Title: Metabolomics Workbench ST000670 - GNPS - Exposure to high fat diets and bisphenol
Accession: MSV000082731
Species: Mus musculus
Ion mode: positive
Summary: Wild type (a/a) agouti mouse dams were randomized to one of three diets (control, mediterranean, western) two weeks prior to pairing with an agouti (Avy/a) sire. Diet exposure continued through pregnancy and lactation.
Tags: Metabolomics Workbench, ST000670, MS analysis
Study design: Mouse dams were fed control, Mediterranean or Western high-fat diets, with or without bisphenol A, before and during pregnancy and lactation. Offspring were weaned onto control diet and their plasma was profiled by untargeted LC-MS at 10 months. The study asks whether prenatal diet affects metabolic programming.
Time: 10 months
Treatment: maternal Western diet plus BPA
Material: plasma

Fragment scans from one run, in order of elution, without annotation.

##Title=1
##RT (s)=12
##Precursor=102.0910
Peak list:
60.043  100%
60.079  25%

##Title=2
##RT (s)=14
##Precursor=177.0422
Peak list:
134.998  100%
98.976  88%
116.985  61%
119.088  46%
149.022  37%
56.967  20%
131.098  17%
177.040  13%
59.932  8%
118.087  5%
54.993  4%

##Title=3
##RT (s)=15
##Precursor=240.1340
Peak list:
127.086  100%
240.134  90%
85.041  22%
149.022  19%
195.051  16%
198.084  14%
198.127  11%
158.011  8%
177.046  8%
195.021  8%
200.237  7%
156.042  6%
237.065  6%
223.120  6%
218.040  6%
195.132  5%
180.072  5%
176.022  4%
170.117  4%
198.028  4%
195.011  4%
195.119  4%

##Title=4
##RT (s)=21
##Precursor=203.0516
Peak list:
203.052  100%
120.965  23%
198.095  3%
180.088  3%
96.921  2%
82.944  2%
104.991  2%
181.021  1%
162.111  1%
156.074  1%

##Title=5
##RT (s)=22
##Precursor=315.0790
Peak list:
150.976  100%
292.876  49%
136.942  12%
114.893  8%
112.896  8%
135.001  8%
232.980  7%
194.895  6%
116.892  5%
292.943  5%
202.967  5%

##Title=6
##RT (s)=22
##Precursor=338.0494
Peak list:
150.976  100%
292.875  61%
314.984  45%
315.073  19%
315.108  18%
239.915  13%
150.991  13%
114.896  12%
112.894  11%
158.044  10%
254.847  9%
232.979  9%
315.003  8%
166.951  7%
256.094  7%
136.941  7%
156.040  5%
186.996  4%

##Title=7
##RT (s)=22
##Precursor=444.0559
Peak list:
292.874  100%
314.986  55%
114.894  55%
112.895  42%
150.975  42%
279.901  34%
315.145  29%
136.936  23%
345.951  19%
278.900  18%
264.041  18%
264.070  18%
262.927  18%
383.975  16%
286.801  14%
279.952  14%
279.805  14%
98.922  11%
166.951  11%
315.171  10%
232.982  8%
150.987  7%

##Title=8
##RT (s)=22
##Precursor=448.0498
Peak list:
443.912  100%
292.875  46%
136.942  42%
201.932  36%
407.950  31%
314.981  31%
112.893  26%
165.965  20%
279.901  18%
166.951  15%
218.941  14%
284.988  13%
208.013  13%
443.868  12%
234.921  12%
411.965  12%
383.979  11%
365.936  11%
328.981  11%
279.926  10%
278.903  10%
150.973  8%

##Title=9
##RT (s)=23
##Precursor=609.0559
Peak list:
292.875  100%
276.900  82%
136.940  73%
604.912  68%
166.950  61%
510.937  58%
294.874  56%
300.946  54%
440.907  54%
218.942  50%
330.958  47%
316.923  46%
310.848  46%
506.782  45%
234.917  43%
346.932  36%
270.829  34%
268.830  34%
522.912  33%
114.894  30%
604.746  30%
272.826  29%

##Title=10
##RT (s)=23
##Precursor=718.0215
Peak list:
292.875  100%
608.916  86%
316.918  78%
136.940  75%
294.873  71%
332.893  60%
218.940  57%
300.945  56%
510.937  55%
166.951  54%
608.740  43%
234.915  40%
268.831  39%
330.956  39%
440.907  37%
346.930  34%
276.903  33%
510.770  32%
472.856  28%
272.826  27%
310.850  26%
496.902  26%

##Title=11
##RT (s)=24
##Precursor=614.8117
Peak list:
514.871  100%
614.818  92%
316.920  76%
234.917  76%
236.915  72%
334.892  69%
318.918  66%
136.940  65%
416.895  57%
612.852  57%
292.876  51%
218.943  50%
516.862  43%
284.972  36%
332.897  36%
138.938  35%
434.837  31%
294.871  28%
516.837  26%
612.976  25%
276.902  21%
220.938  19%

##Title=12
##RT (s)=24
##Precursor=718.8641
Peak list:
596.876  100%
316.919  98%
292.876  88%
718.866  86%
694.852  67%
498.896  67%
538.887  58%
300.946  54%
218.943  53%
318.921  52%
234.917  50%
136.940  46%
496.898  44%
554.855  41%
276.900  39%
334.891  37%
332.895  36%
398.924  28%
456.884  28%
416.897  25%
514.875  25%
440.910  24%

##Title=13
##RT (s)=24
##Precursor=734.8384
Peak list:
292.875  100%
734.838  92%
300.947  75%
726.934  74%
554.855  54%
464.950  49%
456.881  45%
316.920  44%
218.942  40%
546.953  39%
636.860  36%
136.939  33%
472.856  30%
562.934  30%
538.886  29%
726.768  28%
284.973  27%
480.925  27%
234.916  27%
570.832  26%
496.898  24%
276.901  23%

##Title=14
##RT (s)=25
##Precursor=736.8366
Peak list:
736.831  100%
292.874  95%
316.920  63%
734.838  58%
554.858  55%
294.871  53%
556.860  53%
638.856  41%
300.946  37%
472.857  32%
726.938  31%
636.862  31%
136.939  30%
456.882  29%
562.935  28%
496.903  27%
458.882  27%
572.831  25%
218.941  25%
480.920  25%
276.900  24%
538.887  24%

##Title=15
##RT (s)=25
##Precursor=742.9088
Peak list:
742.911  100%
300.946  62%
562.929  61%
480.927  51%
316.920  43%
578.904  38%
464.952  31%
292.875  24%
136.939  23%
736.836  21%
218.943  20%
644.932  20%
398.923  20%
294.873  15%
556.855  15%
234.916  14%
382.947  13%
546.951  12%
496.900  11%
472.859  11%
734.842  11%
554.857  10%

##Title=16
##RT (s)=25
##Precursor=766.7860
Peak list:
742.905  100%
316.920  76%
562.929  70%
300.947  63%
292.874  54%
480.929  51%
464.953  51%
218.942  42%
766.784  41%
578.902  40%
488.830  39%
472.856  37%
586.804  36%
668.812  34%
570.834  31%
234.918  27%
136.939  26%
644.934  24%
398.924  23%
382.950  21%
284.969  21%
332.894  21%

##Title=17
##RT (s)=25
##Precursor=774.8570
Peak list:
774.858  100%
316.919  78%
496.900  59%
594.876  57%
578.902  51%
480.927  36%
300.945  29%
676.875  29%
332.894  26%
234.917  25%
414.897  25%
218.942  24%
766.789  19%
136.940  18%
292.875  17%
742.907  17%
398.924  16%
512.875  15%
488.829  12%
610.852  10%
570.828  10%
586.801  10%

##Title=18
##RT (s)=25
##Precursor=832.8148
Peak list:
774.859  100%
316.919  96%
496.897  67%
594.878  57%
578.902  46%
832.811  46%
480.927  34%
234.916  31%
676.883  31%
300.945  31%
218.942  30%
414.897  28%
398.920  27%
734.843  25%
332.894  23%
292.873  20%
136.940  18%
512.872  14%
472.851  13%
456.879  11%
570.833  9%
554.861  9%

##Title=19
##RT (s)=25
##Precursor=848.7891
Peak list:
316.920  100%
292.874  91%
496.900  79%
652.837  79%
750.812  78%
472.852  76%
774.861  74%
594.877  68%
570.835  65%
832.817  64%
578.902  53%
554.855  53%
848.793  51%
668.806  44%
480.925  44%
456.881  43%
398.922  40%
512.869  36%
234.915  34%
676.875  33%
832.473  31%
332.894  30%

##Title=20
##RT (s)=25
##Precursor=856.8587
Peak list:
856.862  100%
316.920  48%
578.902  47%
848.792  43%
496.900  41%
480.922  38%
774.850  34%
676.882  27%
594.880  26%
292.875  25%
660.901  25%
300.946  21%
332.895  19%
562.933  19%
848.864  18%
472.851  18%
758.878  16%
398.923  16%
750.811  16%
234.915  15%
554.855  15%
218.943  14%

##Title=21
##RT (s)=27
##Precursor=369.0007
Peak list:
369.002  100%
284.974  57%
202.969  37%
218.941  29%
234.917  24%
316.923  23%
317.134  20%
136.941  20%
268.997  16%
317.063  16%
286.972  12%
366.972  12%
160.900  11%
269.009  10%
367.167  9%
301.118  8%
144.928  7%
367.212  7%
186.994  7%
295.010  7%
287.065  7%
300.941  6%

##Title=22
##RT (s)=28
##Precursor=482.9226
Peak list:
316.918  100%
136.939  49%
160.900  48%
480.923  47%
422.885  42%
218.945  39%
444.910  39%
234.913  34%
482.920  31%
414.905  24%
176.873  23%
138.937  21%
236.919  20%
319.105  18%
324.911  18%
481.269  17%
318.919  16%
415.192  16%
481.170  16%
398.927  15%
144.927  14%
301.105  13%

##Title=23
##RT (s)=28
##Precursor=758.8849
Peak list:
425.134  100%
595.335  99%
324.908  64%
645.134  53%
563.292  46%
160.900  41%
300.952  35%
176.874  33%
426.134  27%
595.286  19%
464.954  17%
454.170  17%
453.181  17%
409.157  16%
390.883  15%
136.936  15%
645.215  13%
645.290  13%
600.796  13%
502.865  12%
284.974  9%
562.985  6%

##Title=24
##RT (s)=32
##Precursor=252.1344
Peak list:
228.198  100%
175.148  43%
252.134  32%
235.170  28%
193.160  24%
211.172  23%
229.185  10%
168.113  9%
151.149  6%
126.067  5%
169.097  5%
150.057  4%
133.062  4%
191.075  3%
190.160  3%
186.992  3%
59.051  3%

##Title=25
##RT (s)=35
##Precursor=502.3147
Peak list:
502.316  100%
88.114  57%
460.269  21%
415.212  17%
88.077  3%
119.086  3%
135.081  2%

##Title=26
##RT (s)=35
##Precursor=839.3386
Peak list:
453.169  100%
425.137  21%
839.338  12%
437.193  4%

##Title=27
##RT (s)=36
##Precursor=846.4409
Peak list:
415.211  100%
432.238  47%
846.441  27%
119.087  14%
281.140  12%
135.082  5%

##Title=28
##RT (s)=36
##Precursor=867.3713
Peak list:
453.167  100%
454.555  29%
867.369  24%
454.722  21%
454.881  18%
454.059  13%
455.057  11%
454.410  11%
454.381  10%
454.244  8%
454.080  8%
451.724  5%

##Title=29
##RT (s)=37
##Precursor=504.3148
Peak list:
473.262  100%
504.319  27%
418.221  13%
88.112  9%
417.215  7%
89.117  3%

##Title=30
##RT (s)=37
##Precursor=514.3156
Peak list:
514.314  100%
473.265  99%
504.321  27%
415.208  22%
119.084  18%
100.111  17%
418.219  15%
504.283  10%
417.214  7%
416.217  6%
472.177  5%
374.251  5%
417.246  5%
135.081  4%
487.233  4%
473.315  4%
461.998  3%

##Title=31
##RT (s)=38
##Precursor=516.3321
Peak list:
102.128  100%
516.329  92%
514.312  61%
473.264  31%
514.187  23%
415.211  13%
504.319  7%
472.165  5%
101.107  4%
60.082  3%
119.084  3%
418.214  3%

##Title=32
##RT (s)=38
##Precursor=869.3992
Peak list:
455.168  100%
454.171  77%
453.167  56%

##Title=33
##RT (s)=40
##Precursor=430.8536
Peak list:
133.064  100%
297.132  45%
119.085  25%
281.137  24%
135.079  18%
279.121  14%
415.210  13%
414.198  6%
395.292  5%
396.191  5%
129.053  4%
120.089  4%
151.074  3%
413.198  3%

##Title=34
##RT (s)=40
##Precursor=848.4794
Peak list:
416.215  100%
415.211  64%
417.218  60%
433.241  52%
432.238  33%
434.244  33%
119.085  15%
453.167  8%
120.089  6%
281.138  6%
282.141  4%
135.080  4%

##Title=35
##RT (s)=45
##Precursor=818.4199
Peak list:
415.210  100%
387.192  79%
460.267  35%
432.236  29%
818.421  22%
404.218  18%
119.086  11%
331.129  9%
281.138  9%
135.080  6%
801.397  3%

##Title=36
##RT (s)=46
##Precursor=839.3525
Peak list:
453.167  100%
425.147  18%
839.350  17%
387.191  11%
415.210  9%
818.419  3%
432.236  3%

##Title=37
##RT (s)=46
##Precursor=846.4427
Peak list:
415.211  100%
432.238  33%
846.442  15%
119.086  9%
281.139  6%

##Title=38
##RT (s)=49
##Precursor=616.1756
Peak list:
616.176  100%
557.163  13%
514.316  10%
514.393  4%
514.182  4%
415.211  2%
498.147  1%
473.260  1%
454.160  1%
497.363  1%

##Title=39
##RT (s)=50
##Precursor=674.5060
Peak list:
447.205  100%
674.502  79%
614.181  63%
453.165  53%
353.188  18%
615.188  14%
437.193  14%
657.475  13%
616.178  8%
391.144  8%
165.032  6%
415.211  4%
297.124  4%
464.237  3%

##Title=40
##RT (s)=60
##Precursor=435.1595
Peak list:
435.157  100%
251.126  42%
430.259  39%
133.064  14%
418.221  12%
385.201  10%
381.108  9%
119.084  5%
413.196  5%
372.309  3%
251.149  2%
430.196  2%
375.158  2%
372.285  1%
430.302  1%
229.002  1%

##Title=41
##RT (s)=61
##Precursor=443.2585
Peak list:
443.257  100%
59.062  40%
435.159  39%
440.331  31%
398.203  23%
440.200  23%
263.126  22%
264.130  20%
198.989  15%
119.085  14%
440.282  11%
283.175  11%
440.161  11%
440.364  8%
120.088  7%
423.241  6%
399.186  6%
440.262  5%
440.137  4%
311.113  4%
135.078  4%
423.263  4%

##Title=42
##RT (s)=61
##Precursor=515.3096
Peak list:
515.312  100%
59.062  22%
443.255  19%
398.203  8%
443.122  7%
263.125  5%
119.084  4%
443.296  3%
435.159  3%
443.332  3%
101.108  3%
415.206  3%
498.252  2%
120.088  2%
513.657  2%
184.072  2%
100.113  2%
440.258  2%
264.151  1%
440.336  1%
497.295  1%
423.238  1%

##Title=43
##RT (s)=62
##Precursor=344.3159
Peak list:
230.247  100%
327.077  77%
344.317  34%
157.105  28%
164.078  19%
328.089  11%
133.094  9%
245.104  7%
163.077  6%
153.071  6%
152.058  6%
123.117  5%
237.213  5%

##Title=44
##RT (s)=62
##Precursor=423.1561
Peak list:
423.158  100%
406.157  18%
327.075  16%
350.104  9%
164.086  9%
157.100  6%
233.031  6%
187.036  5%
251.048  5%
230.246  5%
294.029  3%
344.320  3%
149.027  2%
406.318  2%
346.019  2%
60.090  2%

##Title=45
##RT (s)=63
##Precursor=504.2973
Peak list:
460.268  100%
415.210  67%
281.136  10%
135.080  6%
119.087  4%
504.291  4%
133.063  3%

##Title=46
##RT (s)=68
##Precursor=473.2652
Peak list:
473.263  100%
398.326  99%
59.062  58%
398.204  47%
263.124  12%
427.245  11%
264.129  9%
208.103  5%
427.227  5%

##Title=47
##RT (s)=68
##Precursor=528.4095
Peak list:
184.073  100%
520.339  87%
528.407  14%
502.328  7%
124.999  4%
516.307  3%

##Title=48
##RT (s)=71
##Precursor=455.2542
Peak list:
397.199  100%
442.349  46%
59.062  21%
442.256  18%
263.128  18%
455.253  12%
207.099  9%
199.113  6%
435.146  4%
435.163  4%
425.303  3%

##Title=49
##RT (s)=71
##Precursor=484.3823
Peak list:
397.198  100%
484.384  86%
467.357  74%
442.350  36%
455.247  17%
177.110  17%
229.216  14%
435.146  14%
442.254  14%
263.127  13%
133.086  10%
455.268  10%
442.245  9%
455.361  8%
435.171  8%
425.319  8%
88.082  7%
88.115  7%
286.697  7%
89.059  5%
184.075  5%
327.198  5%

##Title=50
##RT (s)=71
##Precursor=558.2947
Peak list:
558.295  100%
385.273  45%
526.293  29%
499.221  20%
162.955  5%
526.353  2%

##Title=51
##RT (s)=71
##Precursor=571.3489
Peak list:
566.320  100%
507.246  51%
571.348  33%
383.256  11%
558.292  7%
361.274  6%
184.073  6%
146.982  5%
185.076  3%
186.078  3%

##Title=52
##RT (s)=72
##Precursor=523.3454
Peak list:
523.349  100%
184.074  73%
482.323  64%
186.077  29%
185.076  26%
399.248  16%
399.333  11%
464.315  8%
505.333  7%
187.080  6%
299.159  6%
399.207  4%
299.259  4%

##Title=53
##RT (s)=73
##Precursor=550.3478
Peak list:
546.345  100%
184.074  34%
185.076  14%
550.346  12%
186.078  7%
528.332  6%

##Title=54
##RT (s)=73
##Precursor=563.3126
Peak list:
546.345  100%
550.343  29%
184.073  14%
528.334  10%
491.271  7%
240.098  5%
104.108  4%
185.077  4%
523.350  4%
361.274  4%
367.286  3%

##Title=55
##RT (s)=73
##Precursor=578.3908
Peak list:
520.340  100%
184.074  44%
546.344  21%
578.393  12%
550.340  6%
566.327  5%
502.327  3%

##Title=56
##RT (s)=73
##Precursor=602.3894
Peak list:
544.341  100%
184.074  37%
520.340  30%
602.390  10%
526.329  4%
546.346  4%

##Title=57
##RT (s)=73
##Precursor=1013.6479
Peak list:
1013.655  100%
544.339  45%
184.073  17%
520.340  11%
494.322  6%
602.391  3%
602.328  2%
526.331  1%

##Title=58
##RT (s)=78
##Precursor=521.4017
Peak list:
184.073  100%
503.332  34%
185.076  28%
104.108  12%
125.000  6%
519.676  4%
105.111  4%

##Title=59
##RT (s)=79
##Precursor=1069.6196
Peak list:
544.339  100%
1069.624  58%
184.073  29%
568.339  15%
526.328  9%

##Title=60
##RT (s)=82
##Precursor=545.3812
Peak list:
184.073  100%
527.332  49%
185.076  27%
104.108  18%
124.999  6%
543.599  6%
105.111  5%
86.097  3%
